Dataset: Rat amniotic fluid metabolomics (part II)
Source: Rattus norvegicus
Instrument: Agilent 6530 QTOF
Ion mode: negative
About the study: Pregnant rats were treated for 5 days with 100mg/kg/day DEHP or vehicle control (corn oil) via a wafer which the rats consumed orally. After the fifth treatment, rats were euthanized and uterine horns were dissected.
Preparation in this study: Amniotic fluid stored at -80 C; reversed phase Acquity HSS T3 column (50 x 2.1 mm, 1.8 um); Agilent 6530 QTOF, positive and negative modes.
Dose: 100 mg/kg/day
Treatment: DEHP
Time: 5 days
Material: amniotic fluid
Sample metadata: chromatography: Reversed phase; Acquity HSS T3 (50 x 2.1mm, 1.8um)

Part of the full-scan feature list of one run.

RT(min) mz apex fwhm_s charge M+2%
25.14 174.869 1.4e3 22 - -
25.14 217.866 1.0e3 25 - -
25.14 189.869 1.0e3 36 - -
25.15 130.878 1.8e3 51 - -
25.15 148.937 1.3e3 8 - -
25.15 180.973 1.1e3 25 - -
25.15 754.554 1.0e3 6 1 43
25.16 199.806 1.1e3 14 - -
25.17 764.582 5.1e3 6 1 16
25.17 699.475 1.5e3 5 - -
25.17 232.917 1.3e3 5 - -
25.17 162.932 1.0e3 15 - -
25.18 886.545 1.1e3 5 1 -
25.18 226.975 1.0e3 7 - -
25.18 269.839 9.8e2 18 - -
25.19 215.868 1.2e3 4 - -
25.19 508.875 9.9e2 73 - -
25.20 393.165 1.2e3 11 - -
25.21 137.895 9.7e2 8 - -
25.22 102.934 3.5e3 5 - -
25.23 188.905 1.1e3 11 - -
25.23 904.499 1.6e3 3 1 -
25.23 200.859 1.2e3 4 - -
25.24 842.534 3.3e3 5 1 -
25.24 972.487 1.2e3 6 1 -
25.24 910.520 1.1e3 6 1 -
25.25 183.856 1.0e3 6 - -
25.26 675.476 1.2e3 5 - -
25.27 174.874 9.6e2 4 - -
25.28 232.916 1.5e3 37 - -
25.30 584.251 1.5e3 6 1 74
25.30 920.555 1.1e3 6 1 40
25.30 268.853 9.6e2 9 - -
25.31 574.221 2.3e3 5 1 69
25.31 988.546 9.5e2 6 1 -
25.32 780.569 1.9e3 7 1 -
25.32 391.287 1.1e3 29 - -
25.32 327.185 1.1e3 16 - -
25.33 858.590 2.4e3 7 1 -
25.33 726.544 2.4e3 6 1 -
25.33 926.575 1.1e3 7 1 -
25.33 793.599 2.2e3 6 - -
25.33 777.564 1.7e3 5 - -
25.33 795.595 9.6e2 6 - -
25.33 348.954 9.5e2 8 - -
25.34 856.608 3.5e3 8 - -
25.34 871.615 1.9e3 6 1 -
25.34 924.591 1.2e3 7 - -
25.34 194.925 1.1e3 12 - -
25.34 826.555 9.5e2 4 1 40
25.35 138.895 2.7e3 21 - -
25.36 886.539 1.1e3 5 1 -
25.37 818.534 2.2e3 4 1 28
25.37 698.504 2.2e3 4 1 22
25.37 602.528 1.9e3 5 1 52
25.37 853.656 9.6e2 4 - -
25.38 842.629 2.5e3 5 1 54
25.38 938.603 2.2e3 5 - -
25.38 857.604 1.7e3 9 - -
25.39 852.658 1.7e3 5 1 -
25.43 248.962 2.4e3 45 - -
25.44 874.580 2.4e3 7 - -
25.44 209.834 1.6e3 29 - -
25.44 166.923 1.5e3 85 - -
25.45 796.562 2.3e3 6 - -
25.45 830.634 1.2e3 4 - -
25.45 362.944 1.1e3 6 - -
25.45 233.861 1.1e3 19 - -
25.45 942.566 1.0e3 9 1 34
25.45 148.934 9.7e2 4 - -
25.46 310.930 2.1e3 87 - -
25.47 197.808 2.4e3 35 - -
25.47 875.586 1.4e3 6 - -
25.47 798.560 1.2e3 7 1 -
25.47 936.550 1.1e3 6 - -
25.48 797.568 1.2e3 7 - -
25.48 271.837 1.1e3 63 - -
25.48 226.977 1.1e3 22 - -
25.49 776.560 3.3e3 9 - -
25.49 778.571 1.1e3 7 - -
25.50 270.846 9.8e2 24 - -
25.51 414.888 1.2e3 39 - -
25.53 269.841 1.2e3 21 - -
25.53 857.606 1.5e3 6 1 -
25.53 260.901 1.1e3 5 - -
25.53 268.853 1.1e3 11 - -
25.54 230.872 2.4e3 12 - -
25.54 249.843 1.2e3 6 - -
25.54 846.573 9.4e2 4 - -
25.56 284.926 1.0e3 22 - -
25.57 840.617 1.3e3 6 1 -
25.57 826.554 1.0e3 7 - -
25.58 233.860 1.0e3 10 - -
25.58 180.973 1.2e3 9 - -
25.59 744.555 4.1e3 6 1 15
25.59 173.957 2.4e3 3 - -
25.60 829.644 2.7e3 6 1 25
25.61 794.570 1.8e3 6 1 -
25.62 268.851 1.3e3 8 - -
25.63 195.812 2.1e3 46 - -
25.64 195.848 1.3e3 37 - -
25.64 968.582 1.2e3 8 1 -
25.64 918.553 1.2e3 7 1 -
25.64 882.621 1.1e3 8 - -
25.65 900.595 3.5e3 7 1 26
25.65 962.565 1.7e3 7 1 24
25.65 260.904 1.4e3 37 - -
25.65 199.805 1.2e3 31 - -
25.66 102.937 4.9e3 73 - -
25.66 822.580 2.9e3 7 1 49
25.66 289.918 1.4e3 15 - -
25.66 890.566 1.3e3 5 - -
25.66 174.871 1.3e3 19 - -
25.67 362.943 1.2e3 7 - -
25.68 651.476 2.4e3 5 1 49
25.68 138.895 2.3e3 12 - -
25.68 218.955 1.6e3 12 - -
25.68 169.835 1.1e3 18 - -
25.68 661.508 1.1e3 4 1 -
25.68 866.627 9.6e2 4 1 -
25.69 985.618 1.6e3 7 1 26
25.69 203.972 1.3e3 11 - -
25.69 913.619 1.1e3 7 - -
25.69 226.977 9.4e2 34 - -
25.69 231.929 9.3e2 6 - -
25.70 991.635 1.4e3 7 1 -
25.70 184.904 1.2e3 16 - -
25.70 428.189 9.7e2 11 - -
25.71 923.648 3.6e3 6 1 22
25.71 132.870 2.5e3 13 - -
25.72 845.631 3.5e3 6 1 51
25.72 941.607 1.9e3 7 1 29
25.72 140.901 1.1e3 8 - -
25.72 774.536 1.0e3 5 - -
25.73 278.881 1.5e3 7 - -
25.73 805.640 1.2e3 6 1 -
25.76 180.975 9.7e2 3 - -
25.77 776.560 1.8e3 6 1 -
25.77 369.239 9.3e2 39 - -
25.78 395.390 1.1e3 6 - -
25.81 391.288 9.3e2 8 - -
25.83 482.876 9.8e2 27 - -
25.83 120.910 9.3e2 25 - -
25.83 189.917 9.2e2 8 - -
25.84 278.899 1.1e3 8 - -
25.84 184.908 9.8e2 5 - -
25.85 132.868 2.0e3 3 - -
25.86 271.835 9.9e2 9 - -
25.86 215.873 9.8e2 24 - -
25.87 155.866 1.5e3 54 - -
25.87 245.892 1.4e3 10 - -
25.87 231.869 1.3e3 12 - -
25.87 858.635 1.0e3 4 - -
25.88 260.899 1.4e3 12 - -
25.88 138.897 1.2e3 4 - -
25.94 828.658 2.7e3 6 - -
25.94 174.876 1.0e3 9 - -
25.94 778.578 1.1e3 8 - -
25.94 328.888 9.6e2 5 - -
25.95 914.604 4.8e3 5 1 25
25.95 818.631 3.0e3 5 1 50
25.95 372.901 1.4e3 46 - -
25.96 829.662 1.4e3 6 - -
25.99 231.871 1.5e3 10 - -
25.99 628.540 1.1e3 6 1 43
25.99 695.503 1.1e3 6 1 -
26.00 724.517 1.3e3 7 - -
26.01 725.517 1.1e3 5 - -
26.01 446.900 9.7e2 4 - -
26.02 201.884 2.6e3 16 - -
26.04 287.838 1.6e3 7 - -
26.04 328.891 1.1e3 48 - -
26.04 414.890 1.1e3 4 - -
26.04 856.677 9.8e2 8 - -
26.05 232.911 1.3e3 10 - -
26.06 326.186 9.4e2 5 - -
26.08 260.902 1.5e3 7 - -
26.08 219.837 1.3e3 36 - -
26.09 844.646 4.8e3 6 1 44
26.09 854.672 3.7e3 6 1 -
26.09 249.843 2.1e3 43 - -
26.09 269.840 1.0e3 18 - -
26.09 192.831 9.3e2 15 - -
26.10 778.574 4.3e3 7 1 17
26.10 728.560 2.2e3 7 1 -
26.10 155.866 1.8e3 69 - -
26.10 189.916 1.1e3 11 - -
26.10 270.849 9.6e2 8 - -
26.11 251.843 1.1e3 23 - -
26.14 245.893 1.6e3 36 - -
26.14 857.674 1.6e3 8 1 26
26.14 207.923 1.2e3 22 - -
26.14 298.860 9.5e2 18 - -
26.17 291.790 1.1e3 9 - -
26.18 225.798 9.7e2 28 - -
26.19 285.877 1.4e3 30 - -
26.19 158.893 1.0e3 30 - -
26.19 190.902 1.0e3 4 - -
26.19 287.835 1.7e3 40 - -
26.19 137.894 1.0e3 48 - -
